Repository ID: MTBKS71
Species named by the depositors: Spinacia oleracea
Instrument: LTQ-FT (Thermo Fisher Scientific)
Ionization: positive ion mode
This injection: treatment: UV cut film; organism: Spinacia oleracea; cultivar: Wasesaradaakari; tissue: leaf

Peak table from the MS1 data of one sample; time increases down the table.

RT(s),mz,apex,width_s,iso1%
2175,691.105,1.8e4,13,-
2175,614.317,1.7e4,15,-
2175,552.886,1.5e4,15,-
2175,789.829,1.4e4,17,-
2177,1132.743,2.1e4,119,-
2177,502.614,1.3e4,31,-
2177,425.290,9.3e3,10,-
2179,691.093,2.0e4,6,-
2179,614.306,1.6e4,24,-
2179,747.429,1.2e4,12,-
2179,612.210,1.2e4,36,-
2181,1335.736,2.6e4,8,64
2181,699.358,2.6e4,12,28
2181,1148.601,2.4e4,12,107
2181,1120.734,2.2e4,24,-
2181,715.332,2.1e4,12,39
2181,425.283,1.8e4,22,-
2181,736.413,1.7e4,10,-
2181,1485.769,1.7e4,10,-
2181,502.606,1.6e4,33,-
2181,1026.489,1.3e4,12,92
2181,378.030,9.2e3,24,-
2181,394.917,9.1e3,20,-
2181,761.445,9.1e3,8,-
2181,1146.759,8.1e3,14,77
2183,789.798,2.3e4,34,-
2183,1458.487,1.9e4,8,-
2183,460.722,1.8e4,16,-
2185,691.064,2.6e4,20,-
2185,552.858,2.0e4,46,-
2185,1382.105,1.8e4,33,-
2185,425.276,1.5e4,16,-
2185,502.597,1.4e4,16,-
2185,460.716,1.3e4,29,-
2187,826.425,2.4e4,25,46
2187,308.001,2.1e4,10,-
2187,309.998,1.3e4,16,-
2187,1238.026,9.5e3,12,-
2187,368.580,9.4e3,33,-
2187,394.899,8.9e3,18,-
2189,249.206,1.5e4,12,-
2189,691.048,1.2e4,20,-
2191,508.341,1.7e4,43,32
2193,840.403,1.6e4,28,47
2193,789.813,1.5e4,10,-
2193,266.233,1.4e4,12,-
2195,249.206,1.9e4,11,-
2195,394.906,1.5e4,38,-
2195,308.001,1.4e4,8,-
2199,236.184,2.7e4,31,-
2199,387.181,2.2e4,13,26
2199,614.284,1.7e4,11,-
2199,404.207,1.4e4,13,-
2199,266.233,1.2e4,7,-
2199,766.206,1.1e4,11,-
2199,394.901,9.5e3,7,-
2199,502.599,8.8e3,9,-
2201,614.296,2.3e4,50,-
2201,541.617,1.0e4,18,-
2201,995.456,1.0e4,11,65
2201,621.354,8.2e3,11,-
2203,309.998,2.0e4,24,-
2203,541.613,8.7e3,60,-
2204,308.001,1.7e4,33,-
2210,541.282,2.4e4,42,-
2211,614.324,1.5e4,26,-
2215,963.046,1.6e4,21,84
2215,1095.569,1.4e4,11,-
2215,325.238,1.1e4,11,-
2215,1054.059,8.9e3,7,-
2217,962.797,9.2e3,16,-
2219,1163.660,1.9e4,7,-
2219,747.429,1.4e4,12,-
2219,696.350,1.1e4,9,-
2221,368.590,2.6e4,12,-
2221,309.998,1.9e4,40,-
2221,253.080,1.9e4,12,-
2221,1026.486,1.8e4,9,-
2221,1052.408,1.5e4,7,-
2221,761.445,1.3e4,12,-
2221,325.228,1.2e4,12,-
2221,1126.690,1.1e4,16,-
2222,1105.722,2.5e4,21,-
2222,1382.136,2.5e4,21,-
2222,1148.602,2.3e4,14,145
2222,425.287,1.9e4,24,-
2222,368.584,1.8e4,23,-
2222,502.609,1.7e4,19,-
2222,766.404,1.3e4,14,-
2222,497.312,1.3e4,9,-
2222,394.925,1.2e4,27,-
2222,610.271,1.1e4,13,-
2222,1054.406,1.1e4,11,-
2222,691.114,1.1e4,29,-
2222,502.630,9.1e3,24,-
2222,1118.662,8.2e3,9,66
2222,327.676,8.2e3,11,-
2224,715.332,2.4e4,14,47
2224,394.910,2.2e4,23,-
2224,368.594,1.8e4,11,-
2224,460.726,1.6e4,23,-
2224,1109.138,9.1e3,19,-
2224,223.536,8.9e3,12,-
2226,502.617,2.9e4,16,-
2226,394.917,2.8e4,11,-
2226,460.733,2.7e4,19,-
2228,861.362,2.7e4,14,60
2228,382.030,8.3e3,26,-
2229,691.078,2.5e4,21,-
2229,614.295,2.3e4,8,-
2229,552.868,2.3e4,19,-
2229,789.800,2.0e4,20,-
2229,963.799,9.1e3,28,-
2229,610.212,9.0e3,21,-
2232,963.296,2.0e4,15,-
2234,308.001,1.7e4,15,-
2234,963.794,1.0e4,33,-
2237,691.059,2.3e4,21,-
2237,614.276,2.1e4,19,-
2237,552.849,1.9e4,19,-
2237,789.779,1.7e4,23,-
2237,502.592,1.4e4,19,-
2237,1105.679,1.2e4,18,-
2237,921.409,1.2e4,33,-
2239,236.184,2.5e4,12,-
2241,460.710,1.0e4,19,-
2245,350.117,2.3e4,11,-
2245,614.264,1.7e4,9,-
2245,691.045,1.6e4,9,-
2245,789.763,1.4e4,9,-
2245,552.838,1.3e4,7,-
2245,502.581,1.1e4,13,-
2245,394.888,8.9e3,11,-
2245,460.701,8.6e3,13,-
2245,425.262,8.4e3,9,-
2246,552.853,1.6e4,19,-
2246,425.272,9.8e3,12,-
2248,962.563,2.7e4,9,55
2248,509.273,1.1e4,12,-
2250,973.575,2.5e4,7,60
2250,990.602,2.5e4,9,51
2250,1053.558,1.8e4,12,136
2250,469.280,1.6e4,12,-
2250,394.893,1.5e4,11,-
2250,425.269,1.4e4,24,-
2250,836.402,1.3e4,11,55
2250,546.328,9.2e3,9,-
2250,368.568,8.7e3,9,-
2252,789.786,1.7e4,21,-
2252,525.247,1.1e4,11,-
2253,394.898,1.1e4,16,-
2253,460.718,1.1e4,14,-
2253,425.278,1.1e4,9,-
2255,378.030,8.9e3,47,-
2258,615.405,2.0e4,19,42
2258,614.299,1.9e4,12,-
2258,789.805,1.6e4,14,-
2258,425.286,1.2e4,48,-
2258,460.727,1.2e4,9,-
2258,426.262,9.5e3,7,-
2258,368.585,8.8e3,9,-
2258,382.030,8.2e3,47,-
2260,614.308,1.5e4,16,-
2260,552.879,1.4e4,9,-
2260,541.617,1.2e4,26,-
2265,541.282,2.5e4,58,-
2265,691.062,1.8e4,9,-
2265,614.275,1.2e4,9,-
2265,394.900,1.0e4,9,-
2265,552.850,9.8e3,19,-
2267,614.318,1.9e4,14,-
2269,425.277,1.1e4,9,-
2274,309.998,1.8e4,32,-
2276,308.001,1.9e4,12,-
2278,691.092,2.2e4,10,-
2278,614.306,2.0e4,14,-
2278,552.877,1.7e4,12,-
2278,460.729,1.3e4,32,-
2278,378.030,8.8e3,29,-
2279,551.854,1.3e4,94,-
2283,614.295,2.3e4,44,-
2283,502.608,1.5e4,16,-
2283,394.907,1.5e4,15,-
2283,460.722,1.3e4,18,-
2283,1084.554,9.4e3,10,67
2284,951.550,2.8e4,8,44
2284,368.579,1.1e4,42,-
2284,1430.785,8.4e3,16,-
2286,789.800,1.8e4,63,-
2286,552.866,1.7e4,23,-
2286,1105.700,1.4e4,28,-
2286,921.427,1.4e4,82,-
2286,1382.113,1.2e4,50,-
2286,425.280,1.1e4,11,-
2287,382.030,8.2e3,15,-
2289,1431.790,2.0e4,13,23
2289,308.001,1.7e4,23,-
2289,552.884,1.2e4,13,-
2289,1073.340,1.1e4,18,-
2289,502.621,8.2e3,12,-
